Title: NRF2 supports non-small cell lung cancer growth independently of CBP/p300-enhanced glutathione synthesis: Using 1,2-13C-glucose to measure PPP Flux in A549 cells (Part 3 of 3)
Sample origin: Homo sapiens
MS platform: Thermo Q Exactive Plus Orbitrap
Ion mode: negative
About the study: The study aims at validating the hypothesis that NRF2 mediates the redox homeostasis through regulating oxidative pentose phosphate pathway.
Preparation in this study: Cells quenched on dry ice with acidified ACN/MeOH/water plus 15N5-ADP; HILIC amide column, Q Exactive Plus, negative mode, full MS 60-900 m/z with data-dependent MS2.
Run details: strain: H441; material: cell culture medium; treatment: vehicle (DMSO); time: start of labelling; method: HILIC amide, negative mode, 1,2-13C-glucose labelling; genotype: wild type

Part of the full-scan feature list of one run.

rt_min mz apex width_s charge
0.90 516.406 1.8e5 2 -
0.90 415.853 1.1e5 3 -
0.90 431.139 1.1e5 3 -
0.90 225.185 9.5e4 29 -
0.91 529.462 1.1e6 3 1
0.91 249.100 5.2e5 4 -
0.91 519.405 3.8e5 3 1
0.91 681.296 3.6e5 3 -
0.91 533.421 2.2e5 3 1
0.91 479.374 2.2e5 3 1
0.91 248.952 1.4e5 3 -
0.91 280.945 1.1e5 2 -
0.91 222.855 1.1e5 2 -
0.91 369.878 1.0e5 4 -
0.91 241.181 9.1e4 5 -
0.91 259.936 8.7e4 3 -
0.91 146.986 8.7e4 2 -
0.91 134.864 4.1e5 4 -
0.91 192.883 3.3e5 3 -
0.91 565.348 2.4e5 3 -
0.91 136.862 2.3e5 3 -
0.91 678.297 2.1e5 2 -
0.91 257.939 1.9e5 6 -
0.91 253.074 1.9e5 4 -
0.91 605.479 1.2e5 2 -
0.91 346.177 1.2e5 2 -
0.91 209.004 1.0e5 4 -
0.91 502.332 1.0e5 2 -
0.91 593.122 8.1e4 2 -
0.92 77.258 1.2e5 3 -
0.92 447.134 1.1e5 3 -
0.92 519.348 8.7e5 3 1
0.92 132.867 7.9e5 3 -
0.92 127.000 6.7e5 1 -
0.92 146.907 4.4e5 4 -
0.92 359.295 4.0e5 3 1
0.92 190.883 3.2e5 4 -
0.92 213.963 2.2e5 3 -
0.92 148.905 2.1e5 3 -
0.92 349.251 2.0e5 3 -
0.92 489.395 1.9e5 3 1
0.92 155.873 1.4e5 4 -
0.92 417.337 9.9e4 2 -
0.92 445.084 9.7e4 4 -
0.92 655.159 9.3e4 2 -
0.92 227.059 8.7e4 3 -
0.92 531.469 8.4e4 3 -
0.92 403.264 7.9e5 2 1
0.92 339.327 7.3e5 3 1
0.92 114.935 6.3e5 33 -
0.92 527.235 3.7e5 2 1
0.92 116.933 3.5e5 7 -
0.92 595.542 3.1e5 2 1
0.92 376.286 2.5e5 3 -
0.92 698.286 1.7e5 3 1
0.92 623.573 1.7e5 3 -
0.92 200.998 1.6e5 7 -
0.92 562.874 1.5e5 4 -
0.92 513.219 1.5e5 3 -
0.92 363.184 1.5e5 4 -
0.92 682.300 1.4e5 3 -
0.92 337.311 1.4e5 2 -
0.92 655.421 1.3e5 3 -
0.92 321.220 1.2e5 2 -
0.92 381.374 1.1e5 3 -
0.92 598.517 1.1e5 2 -
0.92 199.849 9.6e4 4 -
0.92 266.078 8.9e4 2 -
0.93 166.039 9.6e5 3 -
0.93 521.082 3.4e5 4 1
0.93 235.064 3.2e5 3 -
0.93 249.153 2.9e5 3 -
0.93 367.358 2.8e5 2 1
0.93 346.872 2.4e5 6 -
0.93 390.847 2.3e5 11 -
0.93 171.065 2.2e5 3 -
0.93 339.233 2.0e5 2 -
0.93 387.097 1.3e5 3 -
0.93 144.922 1.2e5 4 -
0.93 353.342 1.0e5 3 -
0.93 176.997 9.4e4 4 -
0.93 341.269 8.1e4 2 -
0.93 311.295 1.2e6 3 1
0.93 149.008 6.0e5 4 -
0.93 351.185 3.7e5 3 1
0.93 386.819 2.3e5 2 -
0.93 225.080 2.1e5 3 -
0.93 325.311 1.7e5 3 -
0.93 354.855 1.6e5 2 -
0.93 264.160 1.6e5 3 -
0.93 226.061 1.3e5 3 -
0.93 423.312 1.1e5 2 -
0.93 463.285 9.6e4 2 -
0.93 209.154 9.2e4 4 -
0.93 425.306 9.1e4 2 -
0.93 255.026 8.9e4 2 -
0.93 428.873 8.5e4 2 -
0.94 388.155 8.5e5 2 1
0.94 204.088 5.3e5 2 -
0.94 343.170 3.6e5 3 1
0.94 352.858 2.0e5 2 -
0.94 581.049 2.0e5 5 1
0.94 85.028 1.7e5 3 -
0.94 388.816 1.7e5 3 -
0.94 223.019 1.5e5 3 -
0.94 511.276 1.5e5 3 -
0.94 275.165 1.4e5 2 -
0.94 327.233 1.4e5 3 -
0.94 127.050 1.2e5 6 -
0.94 240.132 1.2e5 2 -
0.94 178.842 1.0e5 2 -
0.94 390.813 1.0e5 2 -
0.94 471.172 1.0e5 1 -
0.94 180.956 9.0e4 2 -
0.94 384.822 8.0e4 1 -
0.94 242.176 1.1e6 3 -
0.94 233.154 7.0e5 3 -
0.94 225.007 6.2e5 4 -
0.94 74.989 2.2e5 3 -
0.94 309.280 1.4e5 6 -
0.94 441.252 1.0e5 3 -
0.94 131.070 9.2e4 3 -
0.94 473.385 8.6e4 1 -
0.95 157.122 1.0e6 5 1
0.95 297.280 4.9e5 3 1
0.95 93.000 3.3e5 3 -
0.95 221.154 3.3e5 3 -
0.95 301.023 2.5e5 5 -
0.95 60.019 2.4e5 2 -
0.95 217.011 1.8e5 12 -
0.95 286.990 9.6e4 2 -
0.95 241.010 9.1e4 4 -
0.95 68.994 6.1e5 3 -
0.95 389.076 4.7e5 3 1
0.95 316.074 3.2e5 4 -
0.95 369.301 2.8e5 4 -
0.95 431.033 2.6e5 5 -
0.95 567.535 2.6e5 2 -
0.95 92.020 2.5e5 3 -
0.95 390.240 2.4e5 3 -
0.95 381.195 2.4e5 3 -
0.95 433.066 2.3e5 4 -
0.95 421.299 2.2e5 4 -
0.95 351.252 1.9e5 3 -
0.95 482.782 1.7e5 4 -
0.95 195.138 1.6e5 4 -
0.95 523.080 1.4e5 3 -
0.95 173.117 1.4e5 6 -
0.95 439.265 1.3e5 4 -
0.95 337.187 1.3e5 3 -
0.95 125.899 1.1e5 5 -
0.95 305.249 8.4e4 2 -
0.95 430.871 8.2e4 2 -
0.96 365.267 6.6e5 4 1
0.96 329.269 4.8e5 3 1
0.96 300.025 3.0e5 5 -
0.96 70.816 2.7e5 3 -
0.96 277.166 2.5e5 2 -
0.96 326.270 2.4e5 3 -
0.96 489.241 2.2e5 3 -
0.96 243.179 1.6e5 2 -
0.96 538.411 1.3e5 3 -
0.96 359.084 1.2e5 2 -
0.96 234.158 1.2e5 3 -
0.96 370.304 1.2e5 2 -
0.96 126.904 8.4e5 3 -
0.96 279.233 4.6e5 3 -
0.96 186.113 4.2e5 3 -
0.96 539.504 3.6e5 2 1
0.96 150.001 3.4e5 3 -
0.96 95.980 2.6e5 1 -
0.96 185.117 2.1e5 3 -
0.96 508.030 1.6e5 5 -
0.96 381.241 1.3e5 3 -
0.96 227.165 1.3e5 3 -
0.96 127.075 1.3e5 7 -
0.96 229.050 8.9e4 1 -
0.97 417.251 4.9e5 3 -
0.97 154.993 3.1e5 55 -
0.97 417.322 2.8e5 3 -
0.97 383.189 2.6e5 3 -
0.97 259.813 2.6e5 4 -
0.97 399.323 1.6e5 3 -
0.97 403.288 1.6e5 3 -
0.97 389.291 1.3e5 4 -
0.97 317.072 9.4e4 3 -
0.97 658.517 6.7e5 3 1
0.97 410.221 6.3e5 3 1
0.97 436.272 2.3e5 3 -
0.97 345.032 1.9e5 2 -
0.97 411.235 1.4e5 2 -
0.97 93.018 1.3e5 4 -
0.97 270.995 1.1e5 3 -
0.97 365.236 9.7e4 2 -
0.97 323.171 9.4e4 3 -
0.97 191.107 8.6e4 2 -
0.97 198.016 9.8e5 2 -
0.97 488.238 8.2e5 3 -
0.97 253.217 8.1e5 3 1
0.97 237.149 6.8e5 2 -
0.97 202.028 6.7e5 3 -
0.97 337.906 6.5e5 67 3
0.97 372.065 5.4e5 3 -
0.97 133.991 5.2e5 3 -
0.97 277.144 5.1e5 3 1
0.97 144.989 4.2e5 2 -
0.97 507.030 3.6e5 4 -
0.97 63.808 3.3e5 3 -
0.97 433.012 3.2e5 3 -
0.97 167.019 2.6e5 3 -
0.97 61.986 2.4e5 3 -
0.97 357.014 2.3e5 4 -
0.97 225.149 2.2e5 3 -
0.97 211.133 2.0e5 4 -
0.97 375.024 1.9e5 3 -
0.97 484.782 1.9e5 3 -
0.97 393.268 1.8e5 3 -
0.97 295.264 1.7e5 3 -
0.97 434.012 1.7e5 3 -
0.97 243.053 1.6e5 3 -
0.97 200.012 1.3e5 2 -
0.97 126.055 1.3e5 4 -
0.97 523.330 1.2e5 3 -
0.97 505.050 1.1e5 5 -
0.97 358.993 1.1e5 7 -
0.97 285.010 1.0e5 4 -
0.97 268.094 9.6e4 10 -
0.97 214.050 8.9e4 2 -
0.98 299.044 9.6e5 3 1
0.98 315.058 9.6e5 2 -
0.98 630.485 8.5e5 2 1
0.98 337.236 7.9e5 3 1
0.98 171.102 4.3e5 5 -
0.98 267.233 3.6e5 3 -
0.98 359.047 3.1e5 3 -
0.98 315.254 3.0e5 3 -
0.98 511.473 2.6e5 3 -
0.98 249.025 2.4e5 53 -
0.98 261.813 2.3e5 3 -
0.98 323.220 2.3e5 3 -
0.98 413.221 2.3e5 3 -
0.98 495.300 2.3e5 2 -
0.98 303.233 2.2e5 4 -
0.98 343.285 2.0e5 3 -
0.98 199.133 1.5e5 5 -
0.98 86.006 1.5e5 2 -
0.98 353.209 1.4e5 4 -
0.98 280.236 1.4e5 2 -
0.98 203.110 1.2e5 4 -
0.98 295.155 1.2e5 3 -
0.98 327.254 1.1e5 4 -
0.98 492.181 5.7e5 3 1
0.98 301.238 4.7e5 3 -
0.98 285.065 2.6e5 2 -
0.98 187.097 2.4e5 3 -
0.98 317.054 1.7e5 2 -
0.98 314.039 1.7e5 3 -
0.98 95.980 1.5e5 3 -
0.98 375.258 1.4e5 2 -
0.98 110.035 1.4e5 8 -
0.98 168.985 1.4e5 2 -
0.98 88.969 1.3e5 3 -
0.98 311.259 1.1e5 4 -
0.98 128.034 1.1e5 6 -
0.99 101.023 9.6e5 4 -
0.99 179.037 9.5e5 117 -
0.99 248.846 5.7e5 7 -
0.99 181.991 4.8e5 2 -
0.99 157.086 3.7e5 6 -
0.99 317.212 3.2e5 3 -
0.99 392.846 3.0e5 12 -
0.99 193.090 2.7e5 3 -
0.99 149.993 2.6e5 18 -
0.99 337.025 2.2e5 2 -
0.99 155.070 2.1e5 6 -
0.99 355.158 2.0e5 3 -
0.99 99.924 1.8e5 11 -
0.99 235.133 1.5e5 4 -
0.99 177.091 1.3e5 3 -
0.99 280.114 1.3e5 3 -
0.99 514.017 1.2e5 2 -
0.99 394.843 1.1e5 3 -
0.99 400.020 1.0e5 3 -
0.99 187.060 9.8e4 7 -
0.99 158.060 6.2e5 3 -
0.99 387.229 2.9e5 2 -
0.99 316.058 1.9e5 2 -
0.99 305.082 1.8e5 2 -
0.99 232.979 1.6e5 5 -
0.99 445.199 1.5e5 2 -
0.99 166.050 9.5e4 2 -
0.99 285.029 9.1e4 4 -
1.00 323.189 1.9e5 2 -
1.00 433.317 1.8e5 2 -
1.00 427.032 1.6e5 3 -
1.00 309.171 1.4e5 5 -
1.00 528.070 1.3e5 2 -
1.00 209.117 1.2e5 2 -
1.00 158.988 1.0e5 4 -
1.00 120.055 8.3e4 3 -
1.00 454.051 5.8e5 3 1
1.00 390.203 3.8e5 3 -
1.00 145.049 2.3e5 4 -
1.00 448.174 1.7e5 2 -
1.00 378.053 1.7e5 2 -
1.00 239.201 1.5e5 5 -
1.00 421.155 1.1e5 2 -
1.00 231.123 1.1e5 2 -
1.00 113.034 8.6e4 7 -
1.00 213.185 3.3e5 6 -
1.00 283.228 1.2e5 6 -
1.00 304.079 1.2e5 3 -
1.00 235.120 9.3e4 3 -
1.01 277.181 9.6e5 3 1
1.01 239.092 2.2e5 3 -
1.01 198.113 1.3e5 2 -
1.01 308.981 1.3e5 2 -
1.01 152.034 9.2e4 3 -
1.01 333.220 3.0e5 3 -
1.01 128.996 1.4e5 3 -
1.01 162.055 1.3e5 3 -
1.01 421.281 1.2e5 2 -
1.01 294.982 9.9e4 3 -
1.01 116.969 9.1e4 11 -
1.01 145.086 8.2e4 5 -
1.02 199.170 9.8e5 3 1
1.02 149.008 8.0e5 1 -
1.02 237.994 5.1e5 3 -
1.02 199.006 2.7e5 3 -
1.02 106.040 2.7e5 2 -
1.02 208.046 2.0e5 2 -
1.02 249.149 1.9e5 3 -
1.02 303.013 1.8e5 11 -
1.02 169.122 1.3e5 10 -
1.02 335.217 1.3e5 3 -
1.02 505.135 1.3e5 3 -
1.02 119.975 1.2e5 8 -
1.02 326.139 9.8e4 2 -
1.02 230.965 8.1e5 3 -
1.02 211.046 7.4e5 3 -
1.02 138.018 7.2e5 3 -
1.02 226.060 6.9e5 3 1
1.02 408.975 3.5e5 2 -
1.02 451.229 2.1e5 2 -
1.02 439.999 1.4e5 2 -
1.02 295.228 1.2e5 4 -
1.02 593.130 1.2e5 3 -
1.02 150.008 1.1e5 3 -
1.02 316.188 1.1e5 1 -
1.02 112.954 9.7e4 3 -
1.02 386.161 9.2e4 2 -
1.03 96.959 5.0e5 1 -
1.03 118.926 3.3e5 9 -
1.03 194.988 4.0e5 2 -
1.03 242.038 3.0e5 2 -
1.03 232.962 2.8e5 3 -
1.03 119.946 2.0e5 8 -
1.03 287.044 1.8e5 3 -
1.03 171.011 1.0e5 3 -
1.04 269.212 1.1e6 3 1
1.04 149.008 8.2e5 2 -
1.04 263.165 4.5e5 4 1
1.04 185.154 3.3e5 81 -
1.04 137.023 1.8e5 4 -
1.04 320.987 1.7e5 2 -
1.04 257.014 1.3e5 3 -
1.04 253.123 1.3e5 3 -
1.04 341.160 9.3e4 3 -
1.04 212.045 8.6e4 2 -
1.04 96.959 1.1e6 3 -
1.04 380.033 9.2e5 3 1
1.04 447.134 5.9e5 3 1
1.04 353.013 4.2e5 2 1
1.04 144.044 3.2e5 3 -
1.04 315.229 3.0e5 3 -
1.04 213.055 1.7e5 3 -
1.04 301.060 1.7e5 3 -
1.04 405.249 1.4e5 3 -
1.04 183.138 1.3e5 11 -
1.04 85.028 1.2e5 8 -
1.04 173.957 9.4e4 6 -
1.04 126.995 8.4e4 3 -
1.04 408.224 8.3e4 2 -
1.04 151.039 8.8e5 3 1
1.04 82.953 3.7e5 3 -
1.04 135.044 3.6e5 2 -
1.04 248.080 2.9e5 3 -
1.04 136.862 2.8e5 5 -
1.04 169.876 2.8e5 5 -
1.04 243.036 2.0e5 3 -
1.04 125.899 1.6e5 2 -
1.04 136.015 1.4e5 2 -
1.05 180.839 1.7e5 5 -
1.05 532.028 1.2e5 3 1
1.05 188.111 6.6e5 3 1
1.05 356.171 3.0e5 2 -
1.05 159.938 1.7e5 10 -
1.05 348.869 1.6e5 14 -
1.05 150.001 1.5e5 3 -
1.05 443.035 1.1e5 1 -
